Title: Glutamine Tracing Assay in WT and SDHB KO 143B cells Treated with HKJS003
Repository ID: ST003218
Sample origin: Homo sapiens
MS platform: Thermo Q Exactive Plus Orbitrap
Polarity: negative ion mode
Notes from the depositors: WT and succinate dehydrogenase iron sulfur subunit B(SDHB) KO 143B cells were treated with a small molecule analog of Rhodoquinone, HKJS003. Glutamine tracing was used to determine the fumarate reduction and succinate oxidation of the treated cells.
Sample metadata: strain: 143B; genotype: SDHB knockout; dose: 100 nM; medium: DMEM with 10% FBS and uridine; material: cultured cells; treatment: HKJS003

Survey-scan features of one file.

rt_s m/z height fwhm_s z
884 108.032 7.1e4 19 -
884 158.054 7.0e4 6 -
884 257.080 6.8e4 6 -
884 231.100 6.4e4 6 -
884 149.082 6.4e4 7 -
884 80.010 6.3e4 33 -
884 139.062 6.2e4 9 -
884 207.052 5.9e4 12 -
884 174.030 5.9e4 15 -
884 107.060 5.3e4 9 -
884 145.040 5.3e4 6 -
890 118.932 6.7e4 153 -
890 162.893 6.3e4 20 -
891 159.102 8.0e4 133 -
893 137.071 5.6e4 16 -
899 104.024 1.9e5 16 -
899 220.084 1.2e5 13 -
899 109.003 1.0e5 19 -
899 108.032 9.7e4 23 -
899 178.073 8.6e4 49 -
899 106.043 8.2e4 10 -
899 168.077 7.6e4 39 -
899 99.044 6.8e4 104 -
899 273.111 6.5e4 9 -
899 143.045 5.9e4 7 -
899 235.084 5.9e4 6 -
899 196.909 5.8e4 6 -
899 127.039 5.7e4 22 -
899 199.097 5.7e4 23 -
899 216.052 5.6e4 6 -
899 187.081 5.5e4 17 -
900 182.056 1.2e5 44 -
900 97.003 1.1e5 28 -
900 215.057 9.0e4 35 -
900 201.089 8.7e4 54 -
900 93.045 8.5e4 13 -
900 209.068 8.1e4 20 -
900 72.992 7.9e4 36 -
900 122.071 7.8e4 45 -
900 180.041 7.8e4 32 -
